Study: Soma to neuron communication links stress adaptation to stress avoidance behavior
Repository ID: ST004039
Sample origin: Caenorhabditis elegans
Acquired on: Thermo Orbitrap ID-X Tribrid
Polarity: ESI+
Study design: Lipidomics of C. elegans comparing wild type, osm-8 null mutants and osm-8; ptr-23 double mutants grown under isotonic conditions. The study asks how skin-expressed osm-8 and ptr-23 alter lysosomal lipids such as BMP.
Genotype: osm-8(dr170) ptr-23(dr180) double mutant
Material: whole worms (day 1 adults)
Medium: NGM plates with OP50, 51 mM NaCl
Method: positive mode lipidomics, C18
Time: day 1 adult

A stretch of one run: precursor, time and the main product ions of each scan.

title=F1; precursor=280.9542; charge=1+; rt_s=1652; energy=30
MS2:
mz[104.9920]=999
mz[105.0577]=155
mz[123.0800]=201
mz[197.0749]=144
mz[224.7818]=142

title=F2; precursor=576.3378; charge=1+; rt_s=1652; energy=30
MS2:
mz[64.5045]=773
mz[66.2563]=980
mz[151.1869]=999
mz[361.8266]=763
mz[552.4334]=798

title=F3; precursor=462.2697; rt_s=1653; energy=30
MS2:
mz[51.9759]=490
mz[59.0604]=650
mz[88.1117]=999
mz[97.0649]=784
mz[102.1276]=741
mz[121.0995]=474
mz[123.0803]=428
mz[157.0853]=473
mz[304.9492]=509
mz[458.7728]=449

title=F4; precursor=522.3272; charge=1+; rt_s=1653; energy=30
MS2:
mz[88.1122]=999
mz[97.0642]=781
mz[101.0599]=602
mz[226.0362]=619
mz[285.3533]=563
mz[323.3065]=570

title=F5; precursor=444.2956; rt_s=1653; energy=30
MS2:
mz[65.3294]=622
mz[74.7841]=596
mz[80.1358]=644
mz[88.1120]=867
mz[102.1270]=999
mz[142.2309]=590
mz[208.3635]=573

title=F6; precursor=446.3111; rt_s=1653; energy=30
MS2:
mz[69.0173]=331
mz[88.1120]=999
mz[97.0638]=346
mz[102.1279]=445
mz[188.2003]=277
mz[365.8108]=316
mz[429.1521]=325

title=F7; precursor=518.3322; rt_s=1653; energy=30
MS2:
mz[63.7605]=512
mz[88.1122]=999
mz[137.0955]=664
mz[137.8190]=555
mz[246.5823]=537

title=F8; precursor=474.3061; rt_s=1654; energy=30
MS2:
mz[59.0604]=426
mz[88.1120]=999
mz[149.1359]=331
mz[176.0619]=354

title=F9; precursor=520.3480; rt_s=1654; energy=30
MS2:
mz[88.1121]=999
mz[113.0594]=460
mz[118.8782]=462
mz[150.8219]=505
mz[268.0522]=525

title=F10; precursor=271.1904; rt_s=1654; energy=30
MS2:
mz[54.4374]=770
mz[56.3856]=667
mz[70.4697]=860
mz[70.9294]=768
mz[99.0438]=955
mz[117.3921]=776
mz[130.3158]=785
mz[131.6260]=768
mz[188.5998]=999

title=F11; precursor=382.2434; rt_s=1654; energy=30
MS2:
mz[59.0603]=999
mz[194.9531]=725

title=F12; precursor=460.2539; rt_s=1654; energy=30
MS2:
mz[73.0652]=392
mz[88.1123]=999
mz[119.0858]=653
mz[137.8655]=598
mz[149.8928]=526
mz[308.6971]=566

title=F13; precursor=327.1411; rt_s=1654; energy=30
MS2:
mz[56.6081]=999
mz[83.7657]=855
mz[118.4643]=906

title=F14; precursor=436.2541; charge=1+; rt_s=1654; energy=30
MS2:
mz[80.8695]=579
mz[97.0646]=999
mz[113.0599]=894
mz[405.1722]=725

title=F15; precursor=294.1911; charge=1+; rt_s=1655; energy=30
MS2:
mz[51.9891]=893
mz[56.9375]=955
mz[88.9232]=922
mz[123.0806]=926
mz[272.8418]=999

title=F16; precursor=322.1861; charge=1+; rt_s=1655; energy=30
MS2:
mz[52.7768]=808
mz[55.4625]=770
mz[58.4311]=829
mz[64.6460]=806
mz[83.0179]=797
mz[104.4271]=803
mz[147.3616]=999
mz[165.1619]=819
mz[227.4141]=788

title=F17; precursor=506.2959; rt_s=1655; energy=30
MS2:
mz[75.0967]=296
mz[88.1120]=999
mz[97.0645]=430
mz[99.0439]=318
mz[121.1005]=327
mz[232.1487]=326

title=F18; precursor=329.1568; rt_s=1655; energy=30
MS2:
mz[50.6366]=781
mz[58.0955]=842
mz[86.2753]=769
mz[94.6905]=761
mz[102.5689]=786
mz[107.4743]=780
mz[160.5537]=836
mz[329.1559]=999

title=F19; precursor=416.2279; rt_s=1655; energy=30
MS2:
mz[57.7070]=310
mz[74.4087]=323
mz[88.1120]=999
mz[96.2708]=309
mz[110.8625]=347

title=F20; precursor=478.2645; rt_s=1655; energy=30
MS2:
mz[51.5543]=558
mz[52.7732]=509
mz[55.4519]=436
mz[58.3914]=483
mz[60.4500]=527
mz[97.0646]=999
mz[97.1432]=517
mz[144.4097]=580
mz[151.0934]=535
mz[158.9976]=526
mz[168.4033]=557

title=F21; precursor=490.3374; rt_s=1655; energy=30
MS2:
mz[59.0605]=430
mz[88.1121]=999
mz[97.0645]=339
mz[99.0436]=299

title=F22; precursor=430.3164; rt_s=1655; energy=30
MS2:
mz[72.7063]=259
mz[88.1121]=999
mz[107.7637]=271
mz[114.2830]=231
mz[138.2993]=227
mz[198.6146]=208
mz[239.4034]=219
mz[245.9108]=248

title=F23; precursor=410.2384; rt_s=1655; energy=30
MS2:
mz[53.9016]=815
mz[97.0640]=999
mz[103.1097]=629
mz[165.8274]=925

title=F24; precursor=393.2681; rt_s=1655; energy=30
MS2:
mz[50.3227]=803
mz[59.0605]=999
mz[62.9209]=799
mz[161.9729]=781
mz[231.3777]=975

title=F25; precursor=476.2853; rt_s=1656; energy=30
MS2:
mz[59.0606]=728
mz[79.9958]=665
mz[99.0444]=862
mz[102.1273]=999
mz[251.0063]=643
mz[276.8334]=651
mz[391.8810]=834

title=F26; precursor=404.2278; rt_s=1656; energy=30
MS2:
mz[54.2593]=280
mz[55.7035]=223
mz[57.0973]=239
mz[69.1306]=231
mz[74.0961]=305
mz[84.2632]=215
mz[88.1121]=999
mz[97.0646]=389

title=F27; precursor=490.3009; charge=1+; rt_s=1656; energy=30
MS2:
mz[88.1120]=999
mz[99.0443]=353
mz[134.0820]=321
mz[142.8540]=299
mz[352.8026]=296
mz[393.7623]=304
mz[464.2378]=428

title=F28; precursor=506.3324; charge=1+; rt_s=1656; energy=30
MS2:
mz[59.0603]=435
mz[64.9059]=335
mz[88.1120]=999
mz[88.8905]=329
mz[97.0647]=473
mz[99.0439]=505
mz[119.9796]=290
mz[123.0806]=520
mz[202.1756]=322
mz[341.9564]=410

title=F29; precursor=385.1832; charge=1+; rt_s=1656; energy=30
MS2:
mz[97.0646]=956
mz[109.0651]=999
mz[123.0808]=911
mz[157.1635]=847
mz[334.7822]=682

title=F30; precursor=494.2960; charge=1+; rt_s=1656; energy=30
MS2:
mz[97.0645]=999
mz[176.8758]=879
mz[209.0259]=716
mz[311.0815]=744

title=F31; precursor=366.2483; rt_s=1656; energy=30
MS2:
mz[67.0734]=867
mz[68.6698]=999
mz[101.0595]=912

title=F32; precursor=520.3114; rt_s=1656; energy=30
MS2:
mz[70.0743]=566
mz[80.0877]=604
mz[88.1121]=999
mz[99.0441]=697
mz[123.0812]=623

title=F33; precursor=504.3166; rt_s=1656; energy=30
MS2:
mz[59.0604]=470
mz[88.1120]=999
mz[102.1278]=492
mz[109.0645]=420
mz[354.2553]=344

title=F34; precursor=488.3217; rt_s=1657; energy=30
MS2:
mz[88.1118]=999
mz[97.0648]=444
mz[110.9129]=437
mz[268.3285]=468
mz[456.7838]=447

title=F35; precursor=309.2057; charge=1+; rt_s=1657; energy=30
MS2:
mz[50.3432]=948
mz[66.6892]=844
mz[123.0802]=999
mz[163.3324]=842
mz[166.5486]=787

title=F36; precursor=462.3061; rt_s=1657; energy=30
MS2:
mz[88.1120]=999
mz[97.0647]=455
mz[99.0442]=720
mz[100.9576]=424
mz[111.0816]=347
mz[119.1549]=412
mz[142.1373]=361

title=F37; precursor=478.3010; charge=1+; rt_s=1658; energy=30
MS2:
mz[57.0333]=830
mz[59.0604]=836
mz[93.8729]=757
mz[99.0442]=999
mz[115.0752]=862
mz[148.0760]=733

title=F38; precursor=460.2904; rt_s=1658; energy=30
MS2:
mz[88.1121]=999
mz[102.1278]=416
mz[113.0183]=493
mz[119.0859]=807
mz[184.9514]=403
mz[228.2229]=407

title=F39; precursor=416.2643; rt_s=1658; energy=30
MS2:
mz[82.4520]=434
mz[88.1121]=999
mz[103.7626]=390
mz[107.9927]=438
mz[108.0693]=435
mz[124.2086]=420
mz[231.5117]=385

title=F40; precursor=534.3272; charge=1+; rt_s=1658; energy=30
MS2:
mz[59.0605]=913
mz[88.1119]=999
mz[169.0846]=740
mz[345.1052]=701
mz[365.6570]=644
mz[519.7442]=675

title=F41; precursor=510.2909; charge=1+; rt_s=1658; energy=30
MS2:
mz[71.8021]=808
mz[74.7126]=812
mz[82.5483]=996
mz[191.4665]=999
mz[233.5414]=814
mz[346.0737]=884
mz[439.9218]=889

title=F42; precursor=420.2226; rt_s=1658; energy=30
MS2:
mz[97.0646]=999
mz[99.0442]=624
mz[101.8680]=490
mz[115.0760]=661
mz[313.9752]=525
mz[395.0413]=491

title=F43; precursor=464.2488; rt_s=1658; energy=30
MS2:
mz[79.0654]=633
mz[85.8917]=608
mz[88.1120]=999
mz[97.0652]=887
mz[166.8608]=685

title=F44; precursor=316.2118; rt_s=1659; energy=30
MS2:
mz[57.9666]=579
mz[74.9437]=604
mz[91.1164]=524
mz[98.9753]=675
mz[111.0440]=999
mz[123.1168]=771
mz[260.9182]=605
mz[316.2160]=620

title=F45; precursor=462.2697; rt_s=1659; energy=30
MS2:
mz[59.0607]=360
mz[71.1032]=381
mz[88.1120]=999
mz[97.0649]=473
mz[99.0442]=369
mz[102.1278]=662
mz[334.7765]=355

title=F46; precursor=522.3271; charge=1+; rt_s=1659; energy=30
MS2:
mz[88.1121]=999
mz[122.0987]=704
mz[216.7202]=602

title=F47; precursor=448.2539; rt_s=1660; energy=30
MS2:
mz[88.1120]=999
mz[99.0439]=261
mz[100.9374]=170
mz[115.0760]=141

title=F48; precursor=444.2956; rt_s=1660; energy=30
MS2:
mz[51.0621]=432
mz[88.1120]=999
mz[102.1277]=313
mz[136.8280]=361

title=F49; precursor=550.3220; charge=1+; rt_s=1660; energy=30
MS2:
mz[142.9588]=988
mz[169.0619]=812
mz[206.3175]=838
mz[221.7251]=999

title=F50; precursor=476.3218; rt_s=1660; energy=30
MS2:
mz[59.0603]=969
mz[62.9174]=728
mz[71.0836]=744
mz[88.1124]=999
mz[99.0435]=854
mz[102.1277]=842
mz[431.7712]=871

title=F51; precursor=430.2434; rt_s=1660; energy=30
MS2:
mz[68.0382]=364
mz[88.1121]=999
mz[100.9195]=360
mz[123.0803]=404
mz[155.1928]=394

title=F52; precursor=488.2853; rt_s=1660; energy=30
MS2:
mz[53.6930]=443
mz[88.1121]=999
mz[88.8699]=488
mz[98.5180]=468
mz[117.6247]=461
mz[234.7636]=428

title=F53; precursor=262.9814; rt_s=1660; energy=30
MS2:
mz[70.4253]=325
mz[72.4794]=287
mz[104.9923]=999
mz[169.0849]=302
mz[202.3630]=277
mz[236.2946]=269

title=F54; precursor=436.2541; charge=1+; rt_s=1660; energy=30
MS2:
mz[51.5076]=773
mz[61.9670]=874
mz[69.4672]=937
mz[74.0966]=999

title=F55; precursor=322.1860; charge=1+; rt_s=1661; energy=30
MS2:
mz[99.0440]=850
mz[132.9689]=999
mz[303.8791]=795

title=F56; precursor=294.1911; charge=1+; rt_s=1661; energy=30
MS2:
mz[85.3839]=828
mz[87.2406]=975
mz[110.9435]=933
mz[123.8159]=967
mz[144.4083]=999
mz[153.4850]=984
mz[196.8202]=913
mz[220.9796]=915

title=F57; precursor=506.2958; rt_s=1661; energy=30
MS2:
mz[59.0604]=555
mz[68.0673]=456
mz[88.1120]=999
mz[97.0646]=460
mz[123.0805]=456

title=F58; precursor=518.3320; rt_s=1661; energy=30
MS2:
mz[88.1123]=999
mz[161.8619]=899
mz[278.7910]=771
mz[286.0956]=888
mz[332.8585]=942
mz[384.1208]=895

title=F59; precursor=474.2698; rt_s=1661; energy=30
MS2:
mz[59.0603]=438
mz[88.1121]=999
mz[102.1278]=371
mz[339.8313]=352

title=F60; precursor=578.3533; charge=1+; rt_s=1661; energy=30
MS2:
mz[75.7400]=770
mz[88.1118]=870
mz[97.0645]=944
mz[112.8159]=871
mz[126.5513]=739
mz[189.4214]=999
mz[199.8327]=836

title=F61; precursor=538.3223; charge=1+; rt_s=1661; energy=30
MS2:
mz[118.1808]=952
mz[338.9346]=999

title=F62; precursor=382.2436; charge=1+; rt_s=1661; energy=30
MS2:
mz[53.9206]=821
mz[61.4817]=941
mz[97.5142]=820
mz[160.5658]=999
mz[243.6763]=964
mz[351.2975]=877

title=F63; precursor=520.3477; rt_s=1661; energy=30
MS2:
mz[88.0926]=455
mz[88.1121]=999
mz[97.0645]=916
mz[101.0598]=525
mz[102.1277]=458
